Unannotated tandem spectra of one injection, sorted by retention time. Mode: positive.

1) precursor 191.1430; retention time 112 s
mz <- c(61.0114, 95.0858, 107.0858, 121.0648, 121.1012, 131.0856, 133.1012, 135.0803, 145.1009, 147.1171, 149.0957, 149.1322, 173.1322, 191.1428)
intensity <- c(26, 26, 60, 35, 53, 35, 26, 29, 21, 22, 33, 27, 41, 100)

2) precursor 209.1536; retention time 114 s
mz <- c(81.0704, 93.0703, 95.0859, 99.0808, 107.0858, 121.1013, 133.1012, 149.0961, 149.1323, 151.1116, 173.1325, 191.1430, 203.9383, 209.1532)
intensity <- c(28, 26, 31, 31, 66, 36, 29, 100, 38, 66, 27, 29, 50, 49)

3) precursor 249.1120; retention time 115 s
mz <- c(129.0700, 131.0856, 157.0648, 159.0804, 161.0960, 171.0802, 187.0753, 189.0910, 199.0755, 204.0779, 216.0781, 221.1170, 231.1015, 249.1121)
intensity <- c(21, 37, 18, 75, 24, 17, 55, 27, 10, 36, 15, 9, 25, 100)

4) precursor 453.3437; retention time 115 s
mz <- c(96.0811, 113.1075, 114.0915, 209.1647, 226.1912, 227.1749, 228.1591, 322.2485, 323.2536, 339.2758, 340.2583, 435.3329, 436.3363, 453.3433)
intensity <- c(36, 17, 94, 100, 34, 17, 33, 88, 11, 12, 14, 46, 10, 59)

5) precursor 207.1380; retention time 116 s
mz <- c(85.0288, 105.0702, 107.0858, 109.1013, 119.0855, 121.1014, 123.0806, 123.1169, 147.1168, 149.0961, 161.1324, 184.9689, 189.1273, 207.1379)
intensity <- c(100, 24, 37, 27, 30, 36, 63, 91, 34, 48, 37, 18, 39, 93)

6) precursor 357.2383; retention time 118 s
mz <- c(85.0652, 96.0811, 113.0599, 113.1076, 114.0915, 115.0756, 115.0949, 132.1020, 190.1225, 207.1491, 208.1331, 227.1751, 228.1593, 245.1858)
intensity <- c(24, 9, 17, 3, 100, 3, 5, 11, 6, 3, 20, 6, 23, 9)

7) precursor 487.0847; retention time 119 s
mz <- c(69.0342, 153.0183, 185.0418, 324.0237, 325.0305, 326.0311, 361.0401, 366.9893, 487.0851)
intensity <- c(2, 15, 45, 100, 48, 3, 3, 3, 26)

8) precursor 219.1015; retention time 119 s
mz <- c(129.0699, 131.0856, 141.0698, 157.0647, 158.0726, 159.0804, 169.0646, 174.0675, 175.0748, 186.0676, 189.0910, 190.0944, 201.0910, 219.1014)
intensity <- c(15, 27, 16, 19, 7, 28, 13, 46, 13, 12, 100, 9, 43, 42)

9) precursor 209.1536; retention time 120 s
mz <- c(93.0703, 95.0859, 107.0858, 109.1015, 121.1013, 125.0962, 133.1011, 149.0961, 149.1323, 151.1117, 153.0910, 173.1325, 191.1430, 209.1535)
intensity <- c(38, 33, 99, 42, 56, 62, 32, 100, 47, 81, 31, 38, 60, 78)

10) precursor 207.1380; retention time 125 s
mz <- c(57.0342, 95.0859, 105.0702, 107.0858, 119.0857, 121.1013, 123.0805, 137.0960, 147.1167, 149.0960, 161.1323, 179.1431, 189.1274, 207.1378)
intensity <- c(17, 29, 31, 41, 32, 35, 100, 23, 36, 24, 37, 20, 31, 71)

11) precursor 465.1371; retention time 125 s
mz <- c(85.0289, 153.0182, 171.0418, 185.0420, 229.0679, 303.0495, 304.0542, 317.0841, 318.0887, 465.1361)
intensity <- c(4, 3, 4, 3, 6, 32, 3, 100, 9, 6)

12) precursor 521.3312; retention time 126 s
mz <- c(145.0284, 153.0182, 177.0546, 189.8995, 199.0367, 344.1925, 380.2525, 387.9941, 399.9687, 493.3362, 521.3309)
intensity <- c(4, 19, 5, 1, 1, 1, 1, 1, 1, 1, 100)

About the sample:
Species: Euphorbiaceae
Mass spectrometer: Q-Exactive Plus
Preparation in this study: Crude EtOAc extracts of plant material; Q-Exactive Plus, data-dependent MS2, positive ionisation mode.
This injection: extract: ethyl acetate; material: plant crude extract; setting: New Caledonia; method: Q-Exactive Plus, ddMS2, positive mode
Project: New Caledonian Euphorbiaceae part1
